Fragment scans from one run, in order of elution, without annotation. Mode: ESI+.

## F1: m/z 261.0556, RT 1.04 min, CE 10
71.014 <50> 81.032 <41> 121.029 <48> 153.813 <33> 174.187 <30> 218.779 <35> 255.271 <37> 261.059 <100>

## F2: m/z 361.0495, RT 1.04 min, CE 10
70.071 <44> 161.835 <39> 185.972 <69> 187.948 <72> 190.909 <39> 193.929 <53> 203.049 <53> 209.993 <50>
245.156 <42> 248.794 <44> 280.776 <78> 319.909 <61> 321.889 <100> 326.970 <83>

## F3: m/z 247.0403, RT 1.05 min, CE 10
63.008 <18> 98.983 <22> 141.859 <16> 179.892 <19> 194.179 <47> 222.972 <17> 223.225 <16> 230.035 <43>
247.042 <100>

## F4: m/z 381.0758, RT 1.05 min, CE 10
69.049 <18> 72.939 <23> 128.892 <18> 157.092 <18> 173.003 <20> 181.200 <19> 184.809 <19> 199.978 <32>
220.889 <35> 270.849 <29> 285.925 <22> 295.327 <18> 347.995 <30> 377.279 <18> 381.072 <100>

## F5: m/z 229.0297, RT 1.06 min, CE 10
62.899 <32> 108.941 <30> 112.966 <49> 113.961 <70> 129.160 <36> 165.957 <32> 168.088 <32> 175.084 <30>
186.975 <47> 208.958 <53> 229.034 <100>

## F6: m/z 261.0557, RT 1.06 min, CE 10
51.023 <29> 52.968 <25> 73.937 <31> 74.008 <29> 126.970 <36> 130.004 <100> 175.172 <27> 208.116 <25>

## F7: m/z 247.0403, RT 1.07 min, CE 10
89.963 <54> 113.951 <89> 137.056 <57> 154.026 <64> 167.055 <50> 172.952 <100> 184.965 <54> 190.075 <57>
229.030 <93>

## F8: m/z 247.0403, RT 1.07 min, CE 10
73.881 <54> 129.981 <57> 134.845 <68> 152.826 <75> 201.022 <54> 213.258 <100> 229.028 <54> 244.241 <50>

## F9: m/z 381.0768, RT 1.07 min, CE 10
62.009 <26> 116.912 <26> 131.147 <26> 156.942 <61> 162.977 <26> 163.169 <26> 176.911 <39> 188.873 <44>
194.822 <26> 198.948 <26> 213.994 <26> 222.972 <100> 223.920 <60> 241.923 <46> 312.358 <30> 328.977 <35>
362.953 <74> 381.077 <49>

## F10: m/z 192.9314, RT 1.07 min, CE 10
68.948 <46> 78.034 <46> 131.882 <86> 133.898 <60> 151.907 <54> 152.905 <100> 163.190 <43> 184.870 <43>

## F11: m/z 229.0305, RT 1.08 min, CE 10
69.051 <40> 95.127 <35> 96.972 <45> 98.951 <100> 99.961 <35> 128.987 <40> 134.961 <35> 141.948 <90>
143.914 <43> 183.968 <35> 189.931 <48> 210.957 <62> 211.258 <38>

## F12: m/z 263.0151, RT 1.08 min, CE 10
76.875 <67> 163.924 <100> 164.996 <67> 167.888 <67>

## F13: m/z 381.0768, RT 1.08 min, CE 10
58.059 <24> 65.985 <27> 116.965 <44> 118.925 <25> 202.856 <24> 223.913 <37> 223.925 <49> 279.894 <25>
291.983 <41> 316.960 <75> 326.147 <24> 340.936 <32> 343.853 <27> 381.079 <100>

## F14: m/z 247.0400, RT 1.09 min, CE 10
64.908 <22> 68.994 <23> 69.022 <22> 154.104 <23> 158.151 <33> 167.030 <30> 189.920 <20> 229.030 <100>
247.039 <57>

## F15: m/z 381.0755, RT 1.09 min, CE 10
68.081 <37> 88.900 <33> 124.056 <37> 136.155 <35> 173.974 <60> 182.833 <40> 194.214 <33> 195.930 <100>
208.836 <72> 223.913 <42> 226.965 <40> 251.924 <98> 297.049 <47> 328.973 <35> 381.079 <70>

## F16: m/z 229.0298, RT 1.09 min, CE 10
73.015 <42> 77.022 <42> 102.110 <37> 111.020 <39> 143.830 <37> 143.958 <100> 153.902 <68> 187.870 <61>
188.881 <39>

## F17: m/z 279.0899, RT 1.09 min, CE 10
122.861 <27> 148.907 <100> 151.904 <44> 164.058 <27> 169.066 <98> 169.905 <35> 201.039 <58> 241.969 <29>
279.086 <57> 279.092 <52>

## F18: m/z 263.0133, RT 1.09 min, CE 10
72.903 <37> 110.960 <35> 119.096 <44> 173.011 <100> 182.958 <60>

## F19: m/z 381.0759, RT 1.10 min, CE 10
94.058 <11> 172.973 <10> 175.917 <13> 187.220 <10> 196.037 <9> 201.919 <16> 230.979 <11> 233.287 <10>
258.093 <9> 325.763 <10> 339.976 <18> 370.268 <9> 375.185 <9> 375.403 <10> 381.077 <100>

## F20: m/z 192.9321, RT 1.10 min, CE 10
79.026 <36> 83.888 <36> 118.005 <38> 126.990 <38> 129.855 <38> 130.032 <41> 134.890 <41> 136.929 <100>
153.016 <74> 177.946 <44>

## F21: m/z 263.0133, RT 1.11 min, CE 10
64.896 <56> 112.966 <70> 123.136 <52> 134.951 <56> 177.911 <100> 214.991 <52> 223.866 <67>

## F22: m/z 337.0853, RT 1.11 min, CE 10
68.063 <34> 76.874 <37> 112.846 <34> 115.960 <34> 131.055 <48> 139.929 <59> 146.060 <37> 179.206 <37>
186.892 <37> 229.080 <34> 241.122 <37> 249.233 <37> 249.870 <39> 262.044 <34> 297.931 <100> 337.085 <51>

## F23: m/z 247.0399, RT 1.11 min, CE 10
83.006 <23> 126.121 <25> 134.894 <27> 231.006 <19> 247.036 <100>

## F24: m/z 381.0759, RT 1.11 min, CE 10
113.037 <25> 115.875 <25> 194.931 <51> 230.983 <31> 237.171 <25> 253.845 <36> 262.200 <25> 276.830 <25>
283.840 <25> 298.257 <93> 337.075 <55> 381.076 <100>

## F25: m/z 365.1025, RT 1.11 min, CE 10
69.016 <100> 131.907 <83> 170.845 <78> 181.803 <78> 200.012 <78> 242.882 <78> 310.360 <83> 328.953 <89>
347.744 <89>

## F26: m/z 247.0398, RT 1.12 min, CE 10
53.022 <28> 74.054 <24> 80.876 <25> 88.116 <22> 138.937 <24> 141.963 <22> 158.199 <22> 189.775 <22>
229.032 <24> 247.039 <100>

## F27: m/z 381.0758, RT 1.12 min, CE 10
82.019 <35> 82.107 <36> 115.984 <33> 182.137 <52> 201.839 <33> 219.025 <74> 220.255 <100> 250.903 <39>
254.124 <33> 263.983 <46> 272.869 <39> 330.978 <33> 335.994 <33> 381.079 <96>

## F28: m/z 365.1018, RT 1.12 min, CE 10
64.928 <20> 67.024 <20> 106.135 <20> 126.147 <27> 178.169 <23> 203.052 <31> 211.792 <50> 220.963 <33>
227.040 <20> 272.924 <57> 295.234 <21> 323.038 <50> 325.971 <54> 337.918 <20> 365.102 <100>

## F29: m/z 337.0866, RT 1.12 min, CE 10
68.088 <33> 94.080 <33> 101.009 <78> 134.895 <100> 151.903 <42> 152.947 <31> 155.873 <31> 183.128 <31>
201.801 <31> 205.252 <33> 237.111 <31> 253.312 <33> 298.923 <33> 300.889 <38> 314.127 <38>

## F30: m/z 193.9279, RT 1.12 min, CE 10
105.850 <24> 136.933 <100> 138.964 <33> 175.918 <34> 193.927 <66>

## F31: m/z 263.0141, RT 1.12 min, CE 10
52.928 <28> 111.996 <24> 115.964 <43> 177.034 <100> 177.177 <28> 228.911 <53>

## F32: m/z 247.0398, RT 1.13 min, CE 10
149.904 <88> 166.904 <58> 183.945 <88> 190.928 <100> 214.258 <67> 230.107 <62> 247.041 <96>

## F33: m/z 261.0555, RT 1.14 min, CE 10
81.030 <50> 107.959 <35> 230.034 <43> 230.051 <35> 247.166 <67> 248.825 <41> 261.059 <100>

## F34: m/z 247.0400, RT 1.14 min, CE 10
118.033 <60> 136.065 <56> 143.001 <88> 147.888 <68> 148.822 <60> 247.036 <100>

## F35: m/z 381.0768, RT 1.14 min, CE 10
126.953 <51> 136.057 <26> 143.942 <28> 167.034 <26> 167.176 <30> 174.016 <26> 286.967 <47> 295.838 <32>
298.891 <30> 303.896 <28> 308.011 <36> 351.836 <26> 381.073 <70> 381.081 <100>

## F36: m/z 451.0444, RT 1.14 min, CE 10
69.976 <7> 145.835 <7> 183.113 <7> 224.750 <7> 303.073 <8> 311.177 <7> 323.037 <7> 334.801 <7>
393.907 <10> 406.201 <8> 451.046 <100>

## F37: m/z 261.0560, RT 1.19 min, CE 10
106.086 <16> 160.914 <15> 166.938 <16> 218.946 <15> 229.030 <15> 261.055 <100>

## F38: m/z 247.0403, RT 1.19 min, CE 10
85.960 <50> 89.001 <46> 112.905 <46> 169.176 <46> 176.108 <46> 186.894 <46> 220.749 <43> 229.027 <100>
229.033 <33> 233.003 <43> 234.038 <96> 247.038 <87>

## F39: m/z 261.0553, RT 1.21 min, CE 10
147.925 <35> 171.955 <27> 216.085 <51> 222.931 <36> 223.862 <42> 228.291 <27> 253.094 <25> 261.055 <100>

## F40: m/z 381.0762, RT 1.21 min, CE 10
97.100 <53> 214.988 <100> 230.943 <39> 253.955 <69> 307.190 <42> 335.974 <50> 342.779 <75> 342.894 <64>
381.073 <63> 381.081 <84>

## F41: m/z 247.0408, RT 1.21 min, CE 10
135.114 <56> 136.931 <78> 156.888 <96> 164.187 <52> 167.919 <78> 185.109 <52> 188.796 <52> 190.930 <59>
231.039 <52> 232.863 <70> 234.048 <89> 247.041 <100>

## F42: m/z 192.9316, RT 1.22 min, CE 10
68.031 <40> 127.008 <56> 134.893 <56> 151.901 <25> 151.906 <100> 152.903 <42> 153.912 <68>

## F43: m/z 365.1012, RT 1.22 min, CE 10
87.945 <30> 94.982 <39> 131.864 <29> 152.055 <31> 183.949 <100> 200.117 <35> 201.003 <82> 207.832 <43>
224.831 <31> 224.914 <96> 253.014 <55> 284.904 <35> 306.815 <37> 309.210 <29> 337.057 <33> 362.729 <29>

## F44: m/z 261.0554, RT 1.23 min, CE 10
64.093 <45> 95.937 <57> 114.945 <55> 152.901 <64> 168.833 <94> 182.127 <94> 210.005 <91> 224.090 <45>
226.928 <58> 237.039 <48> 243.040 <100> 243.047 <67> 261.052 <37> 261.057 <85>

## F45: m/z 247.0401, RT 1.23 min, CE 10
72.937 <44> 79.059 <18> 149.907 <17> 202.925 <48> 244.828 <16> 247.041 <100>

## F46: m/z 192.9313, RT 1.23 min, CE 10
111.143 <56> 134.892 <100> 152.893 <68> 152.899 <74> 173.962 <64>

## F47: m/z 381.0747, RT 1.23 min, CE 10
64.970 <25> 152.902 <56> 161.116 <24> 171.203 <24> 296.246 <60> 381.075 <100>

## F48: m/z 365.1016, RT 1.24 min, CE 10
86.029 <20> 115.955 <29> 132.940 <20> 133.019 <20> 135.031 <43> 143.032 <29> 155.170 <26> 201.013 <20>
203.054 <22> 231.939 <23> 273.867 <48> 274.268 <23> 279.857 <26> 294.977 <43> 325.920 <30> 350.280 <46>
365.102 <100>

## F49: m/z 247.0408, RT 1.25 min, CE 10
74.923 <59> 116.122 <56> 121.958 <52> 198.178 <100> 229.025 <52> 232.908 <56> 236.828 <70> 247.043 <70>

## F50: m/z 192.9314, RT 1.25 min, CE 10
64.943 <27> 111.873 <27> 129.103 <29> 133.892 <100> 136.923 <47> 136.928 <61> 174.886 <33> 192.930 <80>

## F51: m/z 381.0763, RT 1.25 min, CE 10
136.881 <20> 156.038 <22> 192.842 <27> 216.893 <22> 236.832 <72> 250.839 <26> 259.831 <35> 262.959 <46>
316.255 <36> 324.796 <33> 381.077 <100>

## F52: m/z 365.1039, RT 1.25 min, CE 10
70.938 <10> 80.020 <11> 97.966 <24> 135.031 <14> 210.012 <11> 253.168 <10> 255.092 <9> 275.796 <23>
365.105 <100>

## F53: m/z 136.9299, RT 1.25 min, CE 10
69.135 <45> 73.787 <52> 87.816 <48> 91.053 <100> 111.575 <45> 125.991 <48>

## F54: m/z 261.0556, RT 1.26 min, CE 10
64.989 <10> 70.034 <39> 119.978 <9> 122.980 <9> 261.054 <100>

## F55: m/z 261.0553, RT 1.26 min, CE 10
109.989 <25> 114.048 <16> 174.917 <15> 181.906 <20> 189.852 <20> 261.056 <100>

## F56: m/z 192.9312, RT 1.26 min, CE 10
97.899 <40> 122.933 <43> 135.899 <60> 143.183 <71> 155.970 <49> 174.924 <57> 175.917 <100> 177.919 <40>

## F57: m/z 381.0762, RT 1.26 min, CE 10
54.038 <44> 58.088 <42> 89.912 <42> 94.977 <100> 99.992 <42> 113.891 <42> 147.131 <39> 167.091 <44>
198.254 <100> 225.139 <44> 250.727 <42> 271.021 <92> 280.781 <53> 280.864 <58> 300.870 <81> 344.014 <100>
361.784 <39> 381.077 <97>

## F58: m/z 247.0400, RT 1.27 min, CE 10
113.897 <34> 116.861 <34> 151.909 <100> 167.913 <98> 180.782 <46> 210.760 <37>

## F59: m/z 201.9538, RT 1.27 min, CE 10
68.909 <75> 90.105 <70> 120.864 <100> 120.955 <80>

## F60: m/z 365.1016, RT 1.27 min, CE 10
88.051 <23> 119.990 <33> 153.055 <79> 160.024 <48> 177.791 <31> 183.944 <100> 185.037 <38> 198.008 <52>
203.047 <61> 207.928 <62> 224.835 <25> 246.805 <31> 287.062 <34> 365.097 <24> 365.105 <64>

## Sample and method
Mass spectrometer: Waters SYNAPT G2-S
